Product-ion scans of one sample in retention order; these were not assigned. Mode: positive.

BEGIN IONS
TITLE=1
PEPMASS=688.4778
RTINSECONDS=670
99.0873 4
117.0964 6
175.1383 6
216.9280 6
226.9574 6
313.2025 5
389.2539 4
409.2670 6
409.7704 6
438.2897 7
438.7881 5
447.2892 5
453.2983 4
467.3121 5
496.3353 6
511.3406 4
525.3544 6
554.3782 5
671.1233 4
685.4366 16
685.8117 7
686.1215 87
686.4542 94
686.7956 100
688.4705 18
END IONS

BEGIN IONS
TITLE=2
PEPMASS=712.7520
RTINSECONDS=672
99.0868 14
117.0964 19
175.1366 17
215.1453 17
233.1813 24
331.2059 18
433.2777 16
438.2916 21
453.3029 17
467.3083 19
482.8242 16
496.3317 23
525.3545 18
525.8527 21
535.3428 16
554.3774 16
554.8736 17
562.3862 16
583.3841 17
583.8973 14
612.4179 15
612.9164 17
621.4133 31
641.4330 16
671.9681 15
686.4598 18
686.7931 38
692.2238 52
692.4673 19
695.2319 15
709.4806 50
709.7396 100
709.8158 15
709.9879 49
710.2372 44
710.4684 22
END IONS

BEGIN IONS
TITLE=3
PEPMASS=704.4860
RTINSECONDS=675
81.0384 8
87.0508 23
99.0864 12
117.0971 17
158.9689 9
175.1404 11
226.9552 54
229.1450 14
233.1798 9
313.2032 9
371.2440 9
380.2471 16
438.2933 14
447.2898 9
496.3302 25
525.3544 24
525.8626 10
554.8759 18
563.3794 10
583.8838 8
612.4146 11
612.9155 14
642.4411 9
679.4610 11
691.9680 10
692.2108 9
702.4818 47
702.7297 78
702.9788 100
END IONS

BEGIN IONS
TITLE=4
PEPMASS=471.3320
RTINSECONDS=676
471.3297 100
END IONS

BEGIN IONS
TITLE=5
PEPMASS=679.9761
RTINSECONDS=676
87.0518 11
117.0953 12
157.1263 7
175.1392 8
216.9258 8
226.9553 7
233.1794 7
351.2235 11
373.2339 7
380.2555 6
380.7555 7
409.2709 8
431.2862 7
438.2878 10
447.2893 8
468.2939 8
495.2670 6
496.3298 18
525.3486 11
554.3804 8
563.3865 7
583.3913 8
598.4053 7
607.3992 10
621.4235 8
631.4025 7
665.9510 6
676.4333 10
676.9646 66
677.2166 100
677.4114 60
677.4667 68
677.7151 67
677.9612 18
678.2292 8
678.4102 33
END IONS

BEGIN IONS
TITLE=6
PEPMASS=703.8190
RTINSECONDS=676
87.0512 84
117.0974 26
158.9700 36
175.1368 33
203.1368 22
226.9558 100
233.1802 17
362.9279 19
409.2723 26
431.2784 17
438.2904 19
447.2967 27
467.3141 24
496.3284 22
496.8365 35
505.3325 16
525.3494 25
554.3735 22
554.8711 18
583.3981 26
605.4136 16
679.4611 20
690.1411 18
700.4676 15
END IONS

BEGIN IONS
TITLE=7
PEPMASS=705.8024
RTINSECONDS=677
87.0515 27
117.0984 12
145.0890 6
158.9684 8
175.1369 9
186.1298 6
200.1265 10
203.1317 11
226.9539 33
362.9337 6
409.2702 8
438.2884 10
496.3297 16
525.3533 10
621.4264 6
688.2365 8
692.2177 9
692.4672 8
702.4871 16
702.7321 42
702.9796 46
703.2313 66
703.2901 6
703.4754 55
703.7250 21
703.9764 11
704.2482 8
705.8022 100
END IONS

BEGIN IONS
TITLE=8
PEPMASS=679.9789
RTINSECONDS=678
87.0496 6
117.0965 13
371.2464 7
402.2592 6
409.7751 6
431.2770 8
438.2887 11
452.8014 8
467.3080 13
496.3311 8
497.3258 10
505.3300 10
507.3156 6
525.3442 6
554.3775 14
565.3598 6
583.3998 10
584.3973 6
591.3953 7
607.4006 5
612.4081 7
612.9161 8
631.4096 9
663.4501 7
666.2146 12
676.4481 7
676.9094 7
676.9659 69
677.2148 97
677.3353 7
677.4091 61
677.4655 100
677.7186 45
677.9653 26
678.2196 8
678.4100 33
END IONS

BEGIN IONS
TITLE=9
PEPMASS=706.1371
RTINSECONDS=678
87.0503 25
117.0968 6
157.1248 7
158.9682 7
175.1398 10
200.1249 11
203.1300 10
226.9565 26
229.1445 8
233.1766 6
438.2901 7
447.2973 7
467.8117 7
496.3288 7
496.8349 6
539.3492 6
554.3676 9
583.3970 8
612.9155 7
641.4255 6
692.2245 7
702.4811 12
702.7291 33
702.9761 58
703.2277 48
703.4769 41
703.7263 20
703.9764 13
704.2312 9
704.4698 12
706.1397 100
END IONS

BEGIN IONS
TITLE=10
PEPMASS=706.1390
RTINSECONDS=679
87.0508 25
99.0859 6
117.0968 9
158.9683 6
175.1401 8
186.1323 6
200.1273 8
203.1305 11
226.9553 25
255.1584 6
261.1759 7
380.2425 6
417.2469 9
475.2898 6
690.4680 8
692.2193 10
702.4772 13
702.7314 26
702.9800 50
703.2256 51
703.4810 29
703.7276 32
703.9812 13
704.2434 7
704.4729 8
706.1413 100
END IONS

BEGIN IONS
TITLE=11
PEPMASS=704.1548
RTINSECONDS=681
87.0504 99
117.0976 30
175.1353 23
203.1356 29
226.9563 94
233.1778 34
351.2279 20
362.9279 19
380.2495 17
389.2502 16
409.2718 19
409.7658 17
417.2515 22
438.2908 16
467.3122 30
496.3262 16
497.3434 15
525.3472 30
568.3668 17
612.4109 19
690.1341 25
690.4737 17
690.8014 15
702.4804 100
END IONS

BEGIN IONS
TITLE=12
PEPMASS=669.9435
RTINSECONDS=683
87.0532 15
90.9834 9
99.0861 6
157.1130 7
157.1297 8
158.9707 15
175.1395 7
186.1287 9
203.1301 6
226.9561 40
342.2284 6
352.8390 7
389.2515 8
409.2599 6
420.8249 6
424.2779 6
431.2834 8
444.7794 6
447.3007 6
460.3055 5
467.3073 9
475.3146 8
525.3585 8
563.3721 6
583.3925 9
612.4039 6
665.9598 7
666.2036 47
666.4592 100
666.7072 73
666.9581 48
667.1102 22
667.2089 7
667.4430 20
667.7749 12
669.9432 76
END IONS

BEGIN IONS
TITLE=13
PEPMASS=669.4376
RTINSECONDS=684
117.0982 6
158.9693 9
226.9528 25
380.2476 6
389.2606 5
409.2757 5
467.3073 5
591.3907 5
665.9562 48
666.2065 100
666.4585 81
666.7104 47
666.7667 12
666.9570 24
667.1092 5
667.2081 12
667.4354 9
669.4278 32
END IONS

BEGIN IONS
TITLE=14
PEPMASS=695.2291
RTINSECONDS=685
87.0477 6
99.0888 5
108.0914 5
117.0967 10
158.9671 6
216.9252 10
226.9563 16
351.2227 4
409.2667 6
435.2868 5
438.2921 9
438.7977 10
447.2886 6
467.3106 9
467.8133 7
496.3292 9
525.3566 8
554.3763 5
583.3898 8
583.8889 5
612.4196 7
621.4198 6
641.4364 6
670.9545 8
679.4542 9
681.2122 6
691.4645 5
691.7245 8
691.9711 48
692.2194 100
692.4724 66
692.7205 48
692.9755 15
693.2201 7
693.4661 7
695.2280 55
END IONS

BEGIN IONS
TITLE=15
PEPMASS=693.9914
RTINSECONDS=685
117.0962 7
158.9683 9
216.9296 10
226.9561 28
351.2258 9
380.2467 7
389.2518 6
409.2643 14
409.7731 6
438.2906 7
447.2918 8
467.3056 9
467.8116 10
496.3336 16
496.8280 10
505.3277 6
519.3302 6
525.3512 12
554.3768 16
554.8773 10
583.3846 7
583.8980 10
612.4116 7
612.9099 8
670.9609 8
679.4639 9
680.4600 7
680.9624 8
681.2245 7
681.4705 10
691.4672 35
691.7152 15
691.9730 83
692.2177 100
692.3831 7
692.4706 87
END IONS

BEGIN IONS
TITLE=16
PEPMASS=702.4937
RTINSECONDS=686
87.0487 54
117.0962 55
158.9695 36
175.1389 28
186.1288 19
226.9544 100
233.1770 16
291.2198 16
294.9424 18
371.2415 15
389.2523 24
409.2705 24
438.2941 21
447.2965 16
467.3159 23
496.3317 30
511.3347 15
511.8382 18
525.3533 35
545.3712 19
569.8737 16
612.4136 15
690.8019 16
698.9532 74
699.4623 68
699.7235 17
699.9555 22
700.4962 16
END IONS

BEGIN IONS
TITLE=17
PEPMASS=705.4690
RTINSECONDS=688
87.0509 13
117.0978 15
157.1269 12
158.9710 10
175.1370 14
203.1309 10
226.9562 63
291.2207 8
351.2274 8
355.0757 7
380.2504 8
389.2508 9
417.2579 11
438.2903 13
447.2903 11
467.8168 13
493.6627 7
496.3304 10
505.3323 10
525.3536 10
525.8652 8
554.3807 9
554.8746 7
612.4255 8
649.4305 7
692.2226 12
692.4689 8
702.4885 46
702.7343 69
702.9832 90
703.2322 91
703.4794 42
703.7333 26
705.4709 100
END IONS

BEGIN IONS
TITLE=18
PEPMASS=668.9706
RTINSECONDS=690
87.0502 7
90.9831 6
158.9704 10
226.9571 26
388.2395 4
409.2759 7
438.7919 5
467.3140 4
496.3326 5
496.8353 5
525.3496 5
525.8452 4
554.3719 4
555.3860 4
641.9421 5
665.9596 89
666.2091 100
666.4611 86
666.7104 58
666.7710 13
666.8536 4
666.9627 25
667.1031 8
667.2085 15
667.3926 5
667.4558 8
END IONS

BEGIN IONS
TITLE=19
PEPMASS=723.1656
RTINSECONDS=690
87.0503 100
117.0963 33
158.9701 30
200.1239 58
203.1310 30
216.9253 27
226.9552 58
233.1767 21
313.2021 24
371.2429 22
409.2589 27
496.3326 22
554.3697 25
584.3914 23
612.9182 29
641.4348 23
702.9864 21
703.2329 25
706.4821 22
709.8182 30
719.8463 29
720.1691 34
720.5252 29
720.8356 24
721.0046 20
721.1555 22
721.2499 33
END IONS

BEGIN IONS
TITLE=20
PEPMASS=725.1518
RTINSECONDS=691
87.0514 29
99.0893 5
117.0977 7
157.1276 6
175.1382 8
203.1337 7
216.9268 9
226.9546 10
229.1475 10
261.1763 5
409.2661 8
409.7732 5
417.2550 5
423.2675 5
438.2876 7
447.2969 5
468.3192 5
475.2868 6
505.3265 6
525.3499 5
554.3755 5
568.3708 5
584.4008 6
725.1509 100
END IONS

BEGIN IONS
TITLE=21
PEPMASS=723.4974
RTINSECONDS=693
87.0514 100
115.0826 31
117.0968 36
175.1400 32
186.1314 29
200.1251 40
203.1311 21
216.9265 27
226.9552 34
233.1797 26
261.1761 22
341.1942 18
409.2664 23
429.2830 17
438.2874 19
467.3086 33
641.4305 36
679.4547 17
706.4813 27
706.7417 22
707.4683 24
709.4855 21
710.1554 25
720.1757 18
720.4941 28
720.7439 19
721.5002 23
END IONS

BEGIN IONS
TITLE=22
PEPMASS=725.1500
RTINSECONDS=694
81.0386 6
87.0504 29
117.0958 9
157.1100 4
186.1329 7
200.1268 13
203.1315 10
215.1514 5
226.9558 11
261.1739 6
313.2072 5
371.2464 5
438.2947 6
447.2926 6
641.4398 9
641.9424 5
709.4762 6
709.7427 4
710.4943 5
721.9053 5
725.1502 100
END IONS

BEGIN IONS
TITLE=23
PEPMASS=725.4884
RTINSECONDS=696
81.0395 6
87.0504 32
99.0854 6
117.0957 16
175.1364 12
200.1271 6
203.1309 11
215.1519 6
244.1687 7
313.1984 6
341.1937 7
409.2733 7
438.2859 5
438.7869 8
475.2852 6
525.3624 7
554.3703 9
706.4725 7
706.7410 6
709.4732 11
710.1481 8
710.4938 6
725.4875 100
END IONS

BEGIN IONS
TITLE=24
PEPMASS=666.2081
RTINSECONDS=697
87.0527 10
90.9841 6
117.0958 11
158.9700 23
226.9546 41
233.1768 6
351.2343 8
371.2454 7
380.2481 10
389.2529 8
409.2661 14
409.7734 7
438.2931 12
447.2932 7
467.3140 12
467.8125 9
496.3267 16
525.3533 14
525.8546 8
554.3752 15
554.8741 6
583.3907 12
621.4164 7
641.4382 7
641.9482 6
666.2094 100
END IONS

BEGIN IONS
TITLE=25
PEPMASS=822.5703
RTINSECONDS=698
117.0974 9
157.1110 5
157.1263 5
175.1377 13
186.1288 8
226.9512 6
233.1787 6
313.2055 7
351.2320 5
371.2438 4
380.2484 7
389.2511 6
409.2720 8
438.2876 14
438.7893 6
447.2914 7
467.3131 11
496.3319 13
496.8340 7
505.3339 4
525.3538 16
525.8539 7
554.3776 7
554.8771 9
563.3734 6
583.3986 6
583.9018 8
584.3865 5
621.4270 6
641.4368 6
641.9433 7
737.5076 4
795.5381 7
796.5389 4
821.0611 4
822.5705 100
END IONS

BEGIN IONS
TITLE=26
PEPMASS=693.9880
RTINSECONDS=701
87.0511 29
99.0846 11
108.0926 13
117.0977 15
158.9694 22
175.1342 12
216.9257 30
226.9562 62
233.1794 17
371.2430 12
380.2485 20
389.2544 12
409.2729 20
438.2894 26
447.2945 12
467.3045 13
467.8152 15
496.3413 13
505.3361 20
526.3457 12
554.3710 22
555.3615 14
583.3954 22
612.4175 19
641.9401 15
670.4610 21
670.9491 17
680.7068 12
691.4697 98
691.7272 84
691.8411 12
691.9755 84
692.0539 12
692.2252 97
692.4042 13
692.4728 100
END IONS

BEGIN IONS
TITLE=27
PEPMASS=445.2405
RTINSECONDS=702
175.0413 9
176.0685 6
341.1958 8
399.2353 30
400.2362 10
443.3060 18
443.3360 23
445.2427 100
END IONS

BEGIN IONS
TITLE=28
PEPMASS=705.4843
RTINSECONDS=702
157.1123 11
158.9687 21
226.9551 91
244.1673 8
294.9410 10
362.9307 10
409.2623 10
430.9576 7
431.7892 10
438.7919 14
467.3076 14
469.2997 9
505.3419 7
525.3503 8
554.8677 7
583.9034 7
609.4056 8
612.4099 11
670.4573 7
679.4558 9
702.3442 10
702.4760 67
702.7321 100
702.9845 98
703.2336 75
703.4785 59
703.7336 16
705.4739 35
END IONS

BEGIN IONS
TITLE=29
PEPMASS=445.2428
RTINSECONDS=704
90.9834 8
175.0403 10
176.0718 7
341.2019 5
399.2420 16
400.2332 5
443.3309 19
445.2427 100
END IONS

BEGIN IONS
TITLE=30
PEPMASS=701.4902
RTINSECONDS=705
87.0502 9
90.9830 11
117.0973 10
158.9693 43
175.1363 10
226.9556 88
227.9603 10
362.9329 13
409.2702 9
409.7734 9
424.2685 15
431.2769 9
438.2922 15
447.2992 9
467.3133 10
489.3271 11
496.3325 10
496.8341 9
511.8336 9
525.3547 18
525.8477 11
540.3581 8
569.3759 10
583.3939 13
612.4193 10
621.4225 12
641.4311 11
656.4518 9
675.4575 9
679.4545 12
681.2288 8
681.4650 9
698.4505 100
698.9532 82
699.4590 50
699.9680 22
END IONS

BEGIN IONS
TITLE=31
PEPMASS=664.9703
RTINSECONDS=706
87.0504 22
90.9824 30
117.0969 26
157.1118 16
158.9683 49
226.9572 100
380.2488 32
380.7523 16
409.2687 27
438.2883 44
438.8019 31
447.2963 19
467.3112 18
467.8175 38
473.3081 20
496.3298 25
496.8327 33
525.3553 64
525.8541 22
554.3743 25
554.8713 16
583.4004 29
583.9010 28
612.4106 20
612.9094 19
641.9447 19
661.4441 16
661.7892 26
662.1207 43
END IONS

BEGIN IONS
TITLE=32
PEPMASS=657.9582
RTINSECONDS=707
158.9677 41
216.9291 47
226.9547 100
371.2286 26
380.2547 27
389.2527 42
409.2688 40
409.7744 54
447.2906 33
453.2961 35
467.8190 25
496.8361 46
525.3461 27
554.3804 46
583.3950 28
612.4203 27
654.4247 35
654.9352 42
656.1331 51
END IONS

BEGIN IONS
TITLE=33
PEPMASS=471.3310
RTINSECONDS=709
90.9827 4
135.0047 4
175.0417 4
469.3510 4
471.3314 100
END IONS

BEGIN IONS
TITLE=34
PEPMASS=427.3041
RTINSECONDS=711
90.9843 37
158.9705 23
226.9558 22
425.2903 5
427.3058 100
END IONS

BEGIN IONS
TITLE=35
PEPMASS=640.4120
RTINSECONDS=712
87.0509 7
90.9847 5
158.9717 6
617.4084 8
636.9537 10
637.1851 23
637.4435 16
637.6866 6
640.4112 100
END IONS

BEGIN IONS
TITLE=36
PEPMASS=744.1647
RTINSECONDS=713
87.0523 15
117.0963 8
175.1412 7
200.1282 19
203.1336 14
258.1695 6
319.2119 7
417.2605 7
496.3444 5
496.8325 5
525.3567 5
591.3929 6
706.9940 7
713.4771 6
714.4688 5
724.7400 7
728.2412 6
729.1713 7
740.8468 5
741.4923 7
742.4923 9
744.1626 100
END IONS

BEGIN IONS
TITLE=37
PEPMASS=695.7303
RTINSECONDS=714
87.0518 10
117.0987 10
158.9673 22
226.9550 28
380.2498 10
380.7485 8
409.2735 10
438.2922 14
467.3127 11
474.3216 6
496.3255 8
496.8324 7
505.3375 6
511.3319 7
525.3605 10
525.8534 12
554.3784 12
563.3786 7
583.3875 6
584.3896 8
612.4136 7
621.4272 7
641.4590 6
670.4519 9
679.4636 10
680.9701 6
691.9821 15
692.2299 20
692.4807 19
692.7279 8
695.7286 100
END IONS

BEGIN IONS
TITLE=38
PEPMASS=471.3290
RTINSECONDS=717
135.0089 5
469.2856 5
471.3311 100
END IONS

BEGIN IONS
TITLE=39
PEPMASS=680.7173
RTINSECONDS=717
90.9849 10
115.0807 8
117.0997 11
226.9557 11
331.2118 7
380.2486 8
409.2748 16
415.9373 7
430.8136 7
435.2860 7
438.2838 13
438.7935 7
447.2997 8
467.3105 17
467.8086 8
496.3365 16
496.8417 10
505.3423 9
525.3599 18
554.3668 7
576.3802 7
583.3901 18
612.4136 13
666.1992 8
677.2191 12
677.4094 85
677.4680 35
677.7175 20
678.4169 48
680.7172 100
END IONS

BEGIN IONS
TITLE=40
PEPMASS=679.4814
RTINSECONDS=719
215.1480 7
226.9527 7
380.2519 7
389.2536 9
409.7769 12
438.2939 8
447.2911 10
467.3061 9
496.3282 13
496.8381 7
505.3304 7
525.3532 15
525.8524 9
554.3828 11
554.8781 7
583.3892 11
583.9005 6
590.0739 7
612.4130 6
621.4286 6
659.1973 9
666.4583 6
675.9492 13
676.4488 8
676.7985 9
676.9586 11
677.2104 22
677.3397 6
677.4088 100
677.9643 10
END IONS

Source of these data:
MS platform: impact
Method: LC-MS C18 positive ESI, maXis Impact
Run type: blank
